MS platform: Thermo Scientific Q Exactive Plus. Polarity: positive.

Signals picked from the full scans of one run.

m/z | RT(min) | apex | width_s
322.2585 | 13.48 | 2.8e6 | 3
428.3729 | 13.48 | 2.6e6 | 4
327.2139 | 13.48 | 2.0e6 | 3
249.1848 | 13.48 | 1.9e6 | 3
438.2972 | 13.50 | 2.7e6 | 3
709.4696 | 13.50 | 5.8e5 | 2
521.3650 | 13.50 | 5.3e5 | 6
295.2264 | 13.50 | 5.1e5 | 4
630.4417 | 13.50 | 5.1e5 | 5
498.3628 | 13.51 | 2.5e6 | 4
371.2400 | 13.51 | 2.1e6 | 3
542.3888 | 13.51 | 1.4e6 | 4
415.2660 | 13.51 | 1.1e6 | 4
414.2270 | 13.51 | 1.0e6 | 5
586.4155 | 13.51 | 8.5e5 | 4
349.2582 | 13.51 | 6.1e5 | 3
804.5660 | 13.51 | 6.0e5 | 10
719.5013 | 13.51 | 5.2e5 | 6
454.3368 | 13.52 | 3.6e6 | 4
522.3732 | 13.52 | 8.2e5 | 4
665.4436 | 13.52 | 8.1e5 | 3
643.4617 | 13.52 | 7.4e5 | 3
614.4465 | 13.52 | 5.9e5 | 3
499.3520 | 13.52 | 5.5e5 | 5
697.4878 | 13.52 | 5.1e5 | 6
459.2923 | 13.52 | 4.9e5 | 4
111.0200 | 13.54 | 4.0e6 | 15
621.4172 | 13.54 | 2.0e6 | 3
599.4354 | 13.54 | 2.0e6 | 3
112.0177 | 13.54 | 1.7e6 | 28
139.9876 | 13.54 | 1.4e6 | 36
540.5337 | 13.54 | 1.3e6 | 49
477.3391 | 13.54 | 6.7e5 | 6
675.4754 | 13.54 | 6.5e5 | 6
109.0222 | 13.54 | 6.2e5 | 26
141.9831 | 13.54 | 5.9e5 | 36
480.3439 | 13.54 | 5.3e5 | 4
294.2425 | 13.54 | 5.1e5 | 2
555.4091 | 13.55 | 3.9e6 | 3
577.3909 | 13.55 | 3.7e6 | 3
500.3596 | 13.55 | 2.1e6 | 3
570.4199 | 13.55 | 9.4e5 | 3
132.1017 | 13.55 | 7.6e5 | 39
653.9636 | 13.55 | 5.7e5 | 5
89.5065 | 13.56 | 1.5e6 | 36
598.3789 | 13.56 | 8.7e5 | 4
478.3471 | 13.58 | 3.2e6 | 3
526.3933 | 13.58 | 1.6e6 | 3
100.5098 | 13.58 | 5.7e5 | 16
522.3541 | 13.58 | 5.3e5 | 9
614.4096 | 13.58 | 5.2e5 | 4
702.4980 | 13.59 | 3.0e6 | 5
263.2365 | 13.59 | 2.6e6 | 3
89.0583 | 13.59 | 1.7e6 | 4
146.9801 | 13.59 | 1.5e6 | 92
330.2630 | 13.59 | 1.5e6 | 2
247.2264 | 13.59 | 1.4e6 | 2
269.2081 | 13.59 | 1.3e6 | 2
387.2838 | 13.59 | 1.1e6 | 5
631.4493 | 13.59 | 1.0e6 | 5
264.2530 | 13.59 | 9.3e5 | 2
653.4619 | 13.59 | 8.9e5 | 5
505.3124 | 13.59 | 8.6e5 | 3
512.4140 | 13.59 | 7.9e5 | 3
448.3220 | 13.59 | 7.2e5 | 2
773.5602 | 13.59 | 7.1e5 | 6
107.0700 | 13.59 | 6.2e5 | 3
607.7540 | 13.59 | 5.2e5 | 3
603.3873 | 13.59 | 5.2e5 | 4
395.7974 | 13.59 | 5.1e5 | 6
195.1222 | 13.60 | 2.5e6 | 3
482.3680 | 13.60 | 2.5e6 | 2
424.3620 | 13.60 | 2.4e6 | 3
89.0599 | 13.60 | 1.8e6 | 4
468.3878 | 13.60 | 1.7e6 | 3
85.1000 | 13.60 | 1.6e6 | 4
380.3355 | 13.60 | 1.6e6 | 3
85.1014 | 13.60 | 1.5e6 | 3
239.1486 | 13.60 | 1.5e6 | 3
609.4353 | 13.60 | 1.4e6 | 5
587.4228 | 13.60 | 1.1e6 | 7
461.2868 | 13.60 | 1.0e6 | 3
410.3465 | 13.60 | 9.4e5 | 2
417.2610 | 13.60 | 9.0e5 | 2
97.4247 | 13.60 | 8.6e5 | 5
795.5413 | 13.60 | 6.8e5 | 6
110.5215 | 13.60 | 6.7e5 | 7
850.6080 | 13.61 | 2.2e6 | 2
438.3418 | 13.61 | 1.6e6 | 5
425.8078 | 13.61 | 1.6e6 | 3
436.7994 | 13.61 | 8.5e5 | 3
344.2554 | 13.61 | 8.0e5 | 2
443.2979 | 13.61 | 5.1e5 | 5
532.3832 | 13.63 | 1.1e6 | 2
272.2581 | 13.63 | 9.4e5 | 3
353.2682 | 13.64 | 4.1e6 | 3
488.3573 | 13.64 | 2.3e6 | 2
403.7948 | 13.64 | 1.9e6 | 3
414.7858 | 13.64 | 1.6e6 | 2
375.2502 | 13.64 | 1.5e6 | 3
394.3161 | 13.64 | 1.0e6 | 3
395.2817 | 13.64 | 8.6e5 | 2
335.2580 | 13.64 | 7.7e5 | 5
468.3078 | 13.64 | 5.1e5 | 3
405.2606 | 13.65 | 3.0e6 | 2
227.1276 | 13.65 | 1.9e6 | 2
383.2788 | 13.65 | 1.6e6 | 2
565.4100 | 13.65 | 1.1e6 | 6
449.2865 | 13.65 | 7.3e5 | 2
121.0646 | 13.65 | 6.6e5 | 2
384.3103 | 13.65 | 5.6e5 | 2
317.2084 | 13.65 | 4.9e5 | 2
373.2691 | 13.67 | 8.4e5 | 3
767.5114 | 13.67 | 8.3e5 | 3
219.1743 | 13.67 | 8.0e5 | 3
381.7820 | 13.67 | 7.7e5 | 3
830.2285 | 13.67 | 5.9e5 | 5
543.3967 | 13.68 | 1.2e6 | 6
628.4257 | 13.68 | 7.8e5 | 5
723.4856 | 13.69 | 1.2e6 | 3
270.2427 | 13.69 | 8.8e5 | 2
701.5051 | 13.69 | 8.6e5 | 3
521.3839 | 13.71 | 1.4e6 | 6
600.4310 | 13.71 | 7.3e5 | 5
679.4593 | 13.72 | 2.2e6 | 3
657.4773 | 13.72 | 1.7e6 | 3
556.4049 | 13.72 | 9.9e5 | 6
453.3181 | 13.72 | 6.0e5 | 3
717.5177 | 13.72 | 5.6e5 | 8
522.3723 | 13.73 | 5.7e5 | 3
572.4001 | 13.73 | 5.6e5 | 6
635.4331 | 13.75 | 4.2e6 | 3
613.4513 | 13.75 | 3.6e6 | 3
499.3715 | 13.75 | 1.4e6 | 7
788.5715 | 13.75 | 7.6e5 | 7
184.9854 | 13.75 | 6.5e5 | 27
477.3577 | 13.76 | 1.5e6 | 6
500.3596 | 13.76 | 1.3e6 | 4
550.3863 | 13.76 | 7.1e5 | 6
478.3471 | 13.77 | 2.9e6 | 3
716.5143 | 13.77 | 1.5e6 | 9
269.2472 | 13.77 | 1.0e6 | 4
314.2685 | 13.77 | 9.7e5 | 3
528.3732 | 13.77 | 9.0e5 | 3
279.1588 | 13.79 | 3.8e6 | 4
149.0231 | 13.79 | 2.2e6 | 4
506.3603 | 13.79 | 6.6e5 | 5
214.2162 | 13.80 | 3.8e6 | 3
456.3341 | 13.80 | 3.7e6 | 4
316.1854 | 13.80 | 2.0e6 | 3
791.1561 | 13.80 | 1.9e6 | 4
563.3547 | 13.80 | 1.3e6 | 2
228.2320 | 13.80 | 9.9e5 | 5
862.6078 | 13.80 | 6.9e5 | 6
339.1571 | 13.80 | 5.8e5 | 4
672.4876 | 13.81 | 2.1e6 | 3
425.8078 | 13.81 | 1.0e6 | 3
704.4958 | 13.81 | 6.5e5 | 5
672.4514 | 13.81 | 5.1e5 | 5
97.4241 | 13.81 | 5.0e5 | 6
341.2295 | 13.83 | 2.2e6 | 3
336.2738 | 13.83 | 2.1e6 | 3
526.4306 | 13.83 | 1.9e6 | 3
412.3078 | 13.83 | 1.3e6 | 5
519.3279 | 13.83 | 9.4e5 | 3
297.2421 | 13.83 | 9.1e5 | 6
223.9882 | 13.83 | 7.8e5 | 34
628.4618 | 13.84 | 4.1e6 | 3
806.5817 | 13.84 | 3.9e6 | 3
385.2555 | 13.84 | 2.2e6 | 3
403.7947 | 13.84 | 1.0e6 | 2
98.0134 | 13.84 | 7.3e5 | 9
660.4691 | 13.84 | 7.2e5 | 7
414.7863 | 13.84 | 7.1e5 | 4
484.3469 | 13.84 | 6.8e5 | 3
682.4831 | 13.84 | 6.4e5 | 6
644.4573 | 13.84 | 6.1e5 | 4
688.4829 | 13.84 | 5.3e5 | 5
468.3521 | 13.85 | 3.4e6 | 5
512.3780 | 13.85 | 2.2e6 | 5
760.5401 | 13.85 | 1.7e6 | 8
89.0584 | 13.85 | 1.5e6 | 6
556.4048 | 13.85 | 1.4e6 | 5
767.5112 | 13.85 | 1.1e6 | 2
600.4307 | 13.85 | 1.0e6 | 5
174.1276 | 13.85 | 6.9e5 | 91
110.5216 | 13.85 | 6.4e5 | 16
424.3260 | 13.86 | 3.6e6 | 5
326.1961 | 13.86 | 1.9e6 | 3
429.2820 | 13.86 | 1.2e6 | 4
551.3938 | 13.86 | 1.2e6 | 3
638.4570 | 13.86 | 1.1e6 | 5
475.3023 | 13.86 | 9.6e5 | 3
510.3658 | 13.86 | 9.3e5 | 5
515.3173 | 13.86 | 8.3e5 | 4
97.4250 | 13.86 | 7.1e5 | 6
468.3884 | 13.86 | 6.5e5 | 4
344.2791 | 13.86 | 6.0e5 | 4
331.2841 | 13.86 | 5.1e5 | 4
438.3782 | 13.88 | 3.6e6 | 4
723.4856 | 13.88 | 1.6e6 | 3
89.0600 | 13.88 | 1.0e6 | 7
431.2763 | 13.88 | 7.6e5 | 3
102.5851 | 13.88 | 6.4e5 | 3
545.3650 | 13.89 | 7.1e5 | 3
129.9873 | 13.89 | 6.2e5 | 13
473.3073 | 13.89 | 5.4e5 | 5
848.6286 | 13.90 | 3.8e6 | 8
679.4588 | 13.90 | 2.4e6 | 4
394.3520 | 13.90 | 2.3e6 | 2
529.3808 | 13.90 | 1.8e6 | 3
424.8181 | 13.90 | 1.7e6 | 9
616.4431 | 13.90 | 1.2e6 | 6
657.4770 | 13.90 | 8.9e5 | 3
416.8066 | 13.90 | 5.2e5 | 9
635.4327 | 13.92 | 3.7e6 | 3
507.3679 | 13.92 | 3.2e6 | 4
613.4507 | 13.92 | 2.0e6 | 3
588.3730 | 13.92 | 1.8e6 | 2
594.4309 | 13.92 | 1.1e6 | 8
433.3315 | 13.92 | 1.1e6 | 5
435.8092 | 13.92 | 9.8e5 | 6
501.3388 | 13.93 | 1.2e6 | 3
165.1120 | 13.93 | 1.1e6 | 3
350.3260 | 13.93 | 6.9e5 | 2
265.2524 | 13.94 | 3.9e6 | 2
569.4252 | 13.94 | 2.7e6 | 3
599.4983 | 13.94 | 2.2e6 | 2
524.3701 | 13.94 | 2.1e6 | 4
90.0549 | 13.94 | 1.3e6 | 3
349.2732 | 13.94 | 1.2e6 | 7
396.2190 | 13.94 | 7.2e5 | 4
686.4677 | 13.94 | 7.0e5 | 5
758.5255 | 13.94 | 5.0e5 | 5
583.0751 | 13.94 | 4.9e5 | 5
286.2374 | 13.96 | 4.4e6 | 2
732.5454 | 13.96 | 3.8e6 | 7
457.3127 | 13.96 | 2.2e6 | 4
700.4459 | 13.96 | 6.0e5 | 4
623.4328 | 13.96 | 5.7e5 | 6
563.3548 | 13.96 | 5.3e5 | 3
344.2169 | 13.96 | 5.0e5 | 5
526.4304 | 13.97 | 1.5e6 | 2
572.4174 | 13.97 | 1.4e6 | 7
465.8201 | 13.97 | 9.5e5 | 3
109.5214 | 13.97 | 6.9e5 | 32
553.7240 | 13.97 | 6.1e5 | 6
568.4006 | 13.97 | 5.2e5 | 5
482.4038 | 13.98 | 2.7e6 | 4
500.3210 | 13.98 | 2.5e6 | 3
550.4044 | 13.98 | 1.5e6 | 8
908.6496 | 13.98 | 1.5e6 | 3
454.8285 | 13.98 | 1.4e6 | 3
475.3024 | 13.98 | 8.3e5 | 3
89.0584 | 13.98 | 7.7e5 | 4
541.8909 | 13.98 | 6.0e5 | 5
864.6234 | 13.99 | 3.3e6 | 4
413.2867 | 13.99 | 2.6e6 | 3
85.1000 | 13.99 | 1.7e6 | 4
774.5555 | 13.99 | 1.7e6 | 5
85.1015 | 13.99 | 1.6e6 | 3
394.3518 | 13.99 | 1.5e6 | 4
97.4247 | 13.99 | 7.1e5 | 5
693.4747 | 13.99 | 6.0e5 | 5
438.3781 | 14.01 | 2.8e6 | 5
432.8151 | 14.01 | 2.5e6 | 4
443.8066 | 14.01 | 1.5e6 | 3
165.1119 | 14.01 | 1.5e6 | 3
720.4513 | 14.01 | 8.6e5 | 3
431.2763 | 14.01 | 5.7e5 | 3
920.6498 | 14.01 | 5.2e5 | 11
410.8027 | 14.02 | 3.2e6 | 5
456.2947 | 14.02 | 2.9e6 | 2
346.2712 | 14.02 | 2.3e6 | 3
482.3233 | 14.02 | 2.2e6 | 4
461.2499 | 14.02 | 1.8e6 | 2
528.3913 | 14.02 | 1.6e6 | 7
846.6135 | 14.02 | 1.0e6 | 8
649.4486 | 14.02 | 8.5e5 | 5
432.3239 | 14.02 | 6.6e5 | 6
557.3949 | 14.02 | 6.2e5 | 4
423.8105 | 14.02 | 5.9e5 | 6
421.7936 | 14.03 | 2.8e6 | 3
283.2241 | 14.03 | 2.0e6 | 3
369.2607 | 14.03 | 1.9e6 | 3
506.3785 | 14.03 | 1.4e6 | 9
676.4254 | 14.03 | 1.4e6 | 3
261.2422 | 14.03 | 1.2e6 | 3
402.2895 | 14.03 | 7.9e5 | 3
825.5526 | 14.03 | 6.6e5 | 3
579.4070 | 14.03 | 5.4e5 | 6
702.4980 | 14.03 | 5.3e5 | 2
228.2322 | 14.05 | 8.4e5 | 3
632.3999 | 14.06 | 1.7e6 | 3
781.5276 | 14.06 | 1.1e6 | 3
388.7900 | 14.06 | 1.1e6 | 3
380.2768 | 14.06 | 6.6e5 | 3
658.4728 | 14.06 | 5.7e5 | 7
320.2795 | 14.07 | 2.5e6 | 3
564.2952 | 14.07 | 1.5e6 | 3
429.3185 | 14.07 | 1.3e6 | 3
605.4226 | 14.07 | 1.0e6 | 6
614.4469 | 14.07 | 9.4e5 | 5
299.2580 | 14.07 | 8.8e5 | 3
506.8803 | 14.07 | 7.6e5 | 7
535.3811 | 14.07 | 5.4e5 | 5
588.3736 | 14.09 | 2.9e6 | 3
737.5013 | 14.09 | 2.0e6 | 3
570.4206 | 14.09 | 1.3e6 | 4
468.3530 | 14.09 | 1.0e6 | 3
715.5190 | 14.09 | 5.8e5 | 3
440.3215 | 14.09 | 5.7e5 | 3
513.3682 | 14.10 | 5.9e5 | 5
529.3813 | 14.10 | 5.3e5 | 3
544.3472 | 14.11 | 3.9e6 | 3
693.4749 | 14.11 | 3.6e6 | 4
558.4477 | 14.11 | 2.3e6 | 5
507.3680 | 14.11 | 1.3e6 | 4
526.3944 | 14.11 | 1.2e6 | 13
671.4931 | 14.11 | 1.2e6 | 4
549.3025 | 14.11 | 7.4e5 | 3
430.2951 | 14.11 | 5.8e5 | 4
709.4484 | 14.11 | 5.3e5 | 4
818.5823 | 14.13 | 1.5e6 | 6
424.3265 | 14.13 | 1.3e6 | 3
491.3555 | 14.13 | 5.8e5 | 5
485.3549 | 14.14 | 2.4e6 | 4
484.3655 | 14.14 | 1.3e6 | 7
774.5557 | 14.14 | 7.0e5 | 3
514.4211 | 14.15 | 3.3e6 | 5
627.4670 | 14.15 | 2.6e6 | 3
200.2006 | 14.15 | 1.8e6 | 3
665.4233 | 14.15 | 6.8e5 | 3
463.3420 | 14.17 | 3.5e6 | 3
505.2762 | 14.17 | 2.5e6 | 3
495.3885 | 14.17 | 2.1e6 | 5
380.3002 | 14.17 | 1.9e6 | 5
730.5296 | 14.17 | 1.9e6 | 3
399.2713 | 14.17 | 8.8e5 | 4
583.4408 | 14.18 | 4.2e6 | 3
441.3291 | 14.18 | 3.6e6 | 4
482.3680 | 14.18 | 1.5e6 | 5
394.3156 | 14.18 | 1.3e6 | 4
621.3961 | 14.18 | 8.9e5 | 3
667.4784 | 14.18 | 8.2e5 | 8
614.4457 | 14.18 | 7.0e5 | 6
689.4924 | 14.18 | 6.7e5 | 7
138.9951 | 14.18 | 5.6e5 | 40
110.5216 | 14.18 | 5.3e5 | 11
443.8074 | 14.18 | 5.1e5 | 4
686.5038 | 14.19 | 3.4e6 | 3
438.3420 | 14.19 | 1.5e6 | 5
864.6242 | 14.19 | 8.3e5 | 4
443.2972 | 14.19 | 5.0e5 | 5
626.4097 | 14.20 | 2.2e6 | 3
820.5975 | 14.20 | 1.7e6 | 4
584.4724 | 14.20 | 1.3e6 | 3
419.3161 | 14.20 | 1.3e6 | 3
492.3628 | 14.20 | 1.2e6 | 6
445.3669 | 14.20 | 1.0e6 | 2
631.3651 | 14.20 | 7.8e5 | 3
421.7940 | 14.20 | 6.1e5 | 2
410.8029 | 14.20 | 5.0e5 | 4
453.8392 | 14.22 | 2.4e6 | 9
300.2530 | 14.22 | 2.0e6 | 3
464.8302 | 14.22 | 1.7e6 | 9
336.2739 | 14.22 | 1.7e6 | 3
470.3499 | 14.22 | 1.4e6 | 6
577.3701 | 14.22 | 1.0e6 | 3
690.4408 | 14.22 | 7.6e5 | 4
776.5712 | 14.23 | 4.0e6 | 4
455.3335 | 14.23 | 3.6e6 | 4
450.3784 | 14.23 | 1.0e6 | 4
646.4150 | 14.23 | 9.6e5 | 2
645.4656 | 14.23 | 8.8e5 | 7
540.4454 | 14.24 | 2.8e6 | 3
906.6703 | 14.24 | 2.3e6 | 10
533.3439 | 14.24 | 8.7e5 | 3
142.1589 | 14.24 | 7.7e5 | 92
97.4241 | 14.24 | 7.5e5 | 7
448.3369 | 14.26 | 2.0e6 | 6
602.3879 | 14.26 | 1.5e6 | 3
623.4522 | 14.26 | 1.3e6 | 9
737.4996 | 14.26 | 9.9e5 | 3
465.3322 | 14.26 | 8.8e5 | 9
205.0169 | 14.26 | 8.5e5 | 25
558.3985 | 14.26 | 6.0e5 | 10
439.8241 | 14.26 | 5.0e5 | 5
182.9850 | 14.27 | 2.9e6 | 43
85.1001 | 14.27 | 2.1e6 | 6
466.3282 | 14.27 | 2.1e6 | 6
693.4748 | 14.27 | 1.3e6 | 4
601.4390 | 14.27 | 1.1e6 | 9
536.3883 | 14.27 | 9.7e5 | 4
445.3259 | 14.27 | 7.8e5 | 11
489.3175 | 14.27 | 7.6e5 | 2
89.0585 | 14.27 | 6.2e5 | 8
111.0200 | 14.28 | 2.8e6 | 15
558.3628 | 14.28 | 9.5e5 | 3
141.9584 | 14.28 | 9.2e5 | 39
